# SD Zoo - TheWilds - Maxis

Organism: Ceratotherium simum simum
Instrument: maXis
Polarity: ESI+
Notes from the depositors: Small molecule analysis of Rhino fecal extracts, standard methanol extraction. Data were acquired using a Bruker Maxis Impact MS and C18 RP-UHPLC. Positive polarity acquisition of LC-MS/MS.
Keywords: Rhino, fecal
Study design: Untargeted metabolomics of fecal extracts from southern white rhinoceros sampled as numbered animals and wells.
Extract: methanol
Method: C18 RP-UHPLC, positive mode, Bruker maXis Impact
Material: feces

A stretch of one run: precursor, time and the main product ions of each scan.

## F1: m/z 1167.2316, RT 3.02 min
1167.229  14% / 992.201  3% / 991.196  6% / 817.169  3% / 816.168  6% / 815.165  17% / 779.201  2% / 640.122  5% / 639.120  18% / 464.093  6% / 463.087  21% / 354.091  8% / 353.087  39% / 336.081  2% / 335.077  9% / 289.065  3% / 288.059  17% / 287.056  100% / 261.073  6% / 260.070  20% / 177.055  18% / 141.017  2%

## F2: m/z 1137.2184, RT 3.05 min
1137.218  16% / 961.183  7% / 815.143  5% / 786.149  5% / 785.154  16% / 640.121  6% / 639.118  18% / 464.089  5% / 463.090  28% / 447.091  6% / 339.071  8% / 324.078  5% / 323.076  33% / 305.065  9% / 288.061  12% / 287.056  100% / 271.062  17% / 259.061  4% / 230.059  12% / 177.055  4% / 163.041  5% / 147.046  12%

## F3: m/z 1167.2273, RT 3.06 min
1167.238  15% / 991.182  4% / 817.184  4% / 816.160  7% / 815.160  14% / 640.130  9% / 639.114  25% / 595.166  4% / 581.141  3% / 464.114  5% / 463.087  23% / 354.093  7% / 353.089  45% / 335.077  9% / 317.073  4% / 303.055  6% / 288.058  9% / 287.055  100% / 261.073  6% / 260.069  20% / 178.055  4% / 177.053  19%

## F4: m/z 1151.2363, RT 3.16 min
1151.234  16% / 975.200  5% / 801.171  4% / 800.177  15% / 799.167  18% / 624.119  7% / 623.127  23% / 448.095  6% / 447.092  31% / 354.089  9% / 353.089  70% / 335.078  17% / 317.070  5% / 291.088  3% / 289.070  4% / 273.068  5% / 272.063  20% / 271.061  100% / 261.074  9% / 260.068  52% / 178.060  3% / 177.055  34%

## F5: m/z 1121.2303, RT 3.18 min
946.204  10% / 945.191  11% / 799.171  10% / 770.160  9% / 769.156  22% / 623.129  30% / 449.105  13% / 448.094  13% / 447.087  24% / 329.063  18% / 324.078  8% / 323.073  51% / 305.069  12% / 287.054  11% / 272.065  17% / 271.061  100% / 269.041  10% / 259.064  9% / 243.063  8% / 230.058  24% / 209.084  9% / 147.045  37%

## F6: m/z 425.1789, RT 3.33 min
425.176  100% / 423.205  6% / 423.167  5% / 395.028  11% / 379.040  6% / 377.015  9% / 361.027  4% / 303.055  12% / 287.053  7% / 275.086  5% / 271.082  5% / 263.135  4% / 261.034  4% / 253.077  4% / 227.073  4% / 197.114  6% / 191.070  5% / 171.114  6% / 149.060  6% / 147.046  5% / 137.064  6% / 133.063  5%

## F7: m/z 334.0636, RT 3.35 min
319.101  6% / 318.098  31% / 318.036  7% / 317.093  100% / 304.082  3% / 303.052  15% / 289.095  12% / 251.128  4% / 197.136  3% / 197.074  11% / 177.056  9% / 169.016  4% / 163.039  3% / 157.011  3% / 147.043  4% / 145.028  7% / 137.058  4% / 136.061  4% / 123.044  8% / 122.037  4% / 121.063  4% / 97.030  3%

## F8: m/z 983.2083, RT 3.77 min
617.157  1% / 510.124  2% / 509.114  4% / 508.115  18% / 507.114  66% / 507.025  2% / 479.097  2% / 478.109  7% / 477.105  43% / 463.088  1% / 383.176  2% / 333.092  3% / 332.085  23% / 331.081  100% / 302.076  9% / 301.071  66% / 287.054  3% / 207.066  2% / 177.054  3% / 163.082  1%

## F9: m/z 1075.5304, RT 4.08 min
472.353  28% / 471.348  76% / 455.349  6% / 454.340  31% / 453.335  100% / 441.335  10% / 436.331  8% / 435.325  28% / 425.341  7% / 423.325  7% / 413.308  8% / 407.329  13% / 305.088  7% / 279.104  10% / 233.155  9% / 225.079  7% / 215.181  7% / 203.180  8% / 189.168  9% / 147.067  8% / 141.018  13% / 129.057  9%

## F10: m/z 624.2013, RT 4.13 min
622.029  80% / 558.019  3% / 540.006  9% / 477.988  3% / 477.138  2% / 475.997  2% / 455.990  1% / 413.980  1% / 393.974  2% / 317.093  2% / 316.091  18% / 315.087  100% / 301.068  1% / 300.063  6% / 287.056  2%

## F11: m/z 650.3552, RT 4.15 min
650.361  7% / 622.355  7% / 473.276  7% / 367.208  8% / 362.212  6% / 356.195  9% / 313.119  6% / 304.137  10% / 303.134  44% / 301.118  13% / 287.057  6% / 286.127  26% / 285.124  100% / 255.111  8% / 243.114  26% / 209.128  14% / 207.062  7% / 206.083  7% / 204.066  18% / 177.059  9% / 174.055  9% / 140.072  7%

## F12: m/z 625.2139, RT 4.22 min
623.033  27% / 622.029  100% / 558.020  4% / 541.013  2% / 540.007  14% / 478.987  1% / 477.990  5% / 475.996  3% / 455.989  3% / 415.975  3% / 413.976  2% / 393.969  3% / 331.954  2% / 316.091  2% / 315.089  8% / 289.944  1% / 287.057  3% / 189.057  2% / 177.056  9% / 165.054  2% / 151.076  5% / 145.029  2%

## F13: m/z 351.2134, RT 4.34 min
351.215  12% / 349.200  6% / 349.119  100% / 334.091  25% / 333.087  77% / 331.111  7% / 320.079  3% / 319.073  7% / 306.110  3% / 305.095  10% / 304.086  4% / 293.135  3% / 276.091  4% / 275.081  5% / 261.130  3% / 237.107  3% / 217.075  4% / 213.067  5% / 157.101  3% / 129.071  3% / 121.062  3% / 107.084  3%

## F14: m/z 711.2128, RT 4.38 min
395.154  11% / 353.137  9% / 335.077  5% / 329.138  5% / 329.072  4% / 323.124  5% / 311.129  15% / 299.124  10% / 259.097  6% / 231.064  5% / 215.073  6% / 193.085  15% / 189.056  16% / 177.094  10% / 166.058  7% / 165.095  6% / 165.055  29% / 152.080  9% / 151.076  100% / 147.044  21% / 123.044  10% / 121.065  8%

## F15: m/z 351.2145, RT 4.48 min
351.214  100% / 349.203  11% / 332.224  5% / 293.139  13% / 239.186  5% / 237.108  7% / 235.098  6% / 213.047  5% / 207.061  5% / 203.105  6% / 199.150  5% / 181.085  5% / 181.055  5% / 175.153  6% / 173.133  5% / 171.122  5% / 167.023  5% / 135.078  5% / 123.080  10% / 122.100  5% / 121.102  5% / 84.960  5%

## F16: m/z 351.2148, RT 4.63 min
351.216  100% / 349.198  21% / 349.168  12% / 338.043  98% / 333.202  10% / 310.050  35% / 293.136  15% / 197.081  33% / 182.062  14% / 179.034  71% / 178.027  39% / 165.018  21% / 151.077  15% / 151.041  10% / 149.060  19% / 147.044  12% / 146.037  19% / 137.059  17% / 131.085  10% / 123.044  39% / 109.064  15% / 107.052  10%

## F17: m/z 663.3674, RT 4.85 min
661.321  42% / 469.330  62% / 451.326  63% / 439.318  46% / 382.145  37% / 373.197  39% / 351.214  58% / 337.161  46% / 303.196  44% / 301.176  41% / 270.142  38% / 255.101  96% / 217.160  37% / 215.179  39% / 204.091  61% / 201.163  45% / 179.069  59% / 163.112  44% / 149.136  36% / 141.020  100% / 137.051  43% / 135.121  47%

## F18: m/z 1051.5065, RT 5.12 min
1051.505  100% / 1008.517  7% / 1007.516  6% / 596.217  7% / 507.131  17% / 427.118  6% / 421.221  6% / 420.188  7%

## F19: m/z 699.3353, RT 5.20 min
699.333  100% / 697.391  5% / 541.321  6% / 524.308  7% / 523.305  48% / 523.249  5% / 479.313  11% / 473.696  4% / 425.186  6% / 415.196  4% / 357.158  7% / 353.233  7% / 351.176  5% / 351.145  5% / 331.079  8% / 324.109  5% / 295.145  4% / 271.110  6% / 181.083  4% / 137.058  6% / 123.042  4% / 109.065  5%

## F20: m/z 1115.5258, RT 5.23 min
654.222  9% / 582.380  10% / 581.390  16% / 527.366  10% / 478.197  7% / 441.375  7% / 424.365  36% / 423.360  100% / 406.359  10% / 405.353  32% / 233.067  41% / 229.197  7% / 217.198  11% / 215.053  11% / 203.179  15% / 191.186  10% / 189.162  9% / 179.179  7% / 175.149  7% / 141.019  19% / 129.057  27% / 111.048  7%

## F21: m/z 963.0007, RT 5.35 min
959.492  5% / 853.430  7% / 525.137  6% / 509.136  7% / 508.142  20% / 507.133  100% / 491.233  6% / 445.130  16% / 427.124  7% / 423.368  7% / 331.102  15% / 271.044  5% / 147.063  13% / 145.049  7% / 129.055  13%

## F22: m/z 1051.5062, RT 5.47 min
1051.506  100% / 1049.508  1% / 1008.514  2% / 1007.531  1% / 819.460  1% / 594.141  4% / 593.129  12% / 593.063  1% / 549.146  1% / 531.136  2% / 511.249  1% / 418.099  1% / 417.098  2% / 373.116  1% / 361.075  1% / 329.070  2% / 299.074  1% / 233.072  1% / 215.058  2%

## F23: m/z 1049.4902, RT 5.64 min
1049.496  100% / 594.134  5% / 593.135  14% / 547.262  3% / 531.139  5%

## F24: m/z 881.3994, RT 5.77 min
469.200  5% / 468.199  28% / 467.194  100% / 439.200  2% / 438.199  15% / 437.194  54% / 407.171  3%

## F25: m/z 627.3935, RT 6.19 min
625.367  3% / 625.039  3% / 624.033  12% / 567.265  5% / 369.191  6% / 367.162  3% / 352.187  18% / 351.185  82% / 339.189  4% / 335.220  4% / 334.178  16% / 333.174  100% / 317.208  3% / 316.166  6% / 315.164  31% / 309.131  3% / 295.148  3% / 237.111  4% / 235.130  3% / 209.075  4% / 197.079  6% / 181.082  3%

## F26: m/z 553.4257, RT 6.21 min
553.424  100% / 551.279  28% / 536.418  12% / 447.332  12% / 369.282  11% / 327.234  12% / 227.182  13% / 213.166  12% / 173.135  12% / 171.117  13% / 169.101  14% / 159.118  18% / 147.116  14% / 145.101  16% / 137.061  15% / 135.115  12% / 133.102  15% / 123.042  12% / 121.104  12% / 119.086  13% / 105.070  13% / 95.086  15%

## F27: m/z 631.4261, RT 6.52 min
629.344  4% / 595.390  3% / 355.213  3% / 354.207  17% / 353.199  80% / 351.171  3% / 337.191  4% / 336.191  17% / 335.191  100% / 318.242  3% / 318.181  6% / 317.179  38% / 295.155  4% / 255.126  3% / 239.088  3% / 237.108  5% / 209.077  3% / 197.076  4% / 183.065  3% / 181.084  4% / 137.057  3% / 123.042  5%

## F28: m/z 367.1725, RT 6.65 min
365.270  100% / 365.193  4% / 365.145  6% / 348.255  3% / 347.255  13% / 311.059  4% / 310.178  4% / 301.073  4% / 251.095  4% / 237.107  10% / 235.130  5% / 235.094  4% / 181.082  7% / 179.067  7% / 163.073  4% / 152.083  5% / 137.100  5% / 137.057  5% / 135.078  3% / 121.063  8% / 95.087  4% / 91.058  3%

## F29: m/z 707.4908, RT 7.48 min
707.494  100% / 705.494  6% / 705.432  4% / 425.222  3% / 351.185  5% / 295.155  5% / 261.142  4% / 255.118  3% / 237.110  5% / 197.079  9% / 195.101  4% / 191.021  5% / 123.036  4%

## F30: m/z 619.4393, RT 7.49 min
619.439  100% / 558.015  13% / 541.006  4% / 540.006  43% / 477.991  17% / 475.996  7% / 455.984  7% / 415.974  5% / 413.972  5% / 411.980  2% / 395.961  2% / 393.970  6% / 373.964  2% / 371.968  2% / 352.942  2% / 351.964  3% / 331.957  4% / 291.940  2% / 289.945  3% / 285.949  2% / 237.112  3% / 137.057  2%
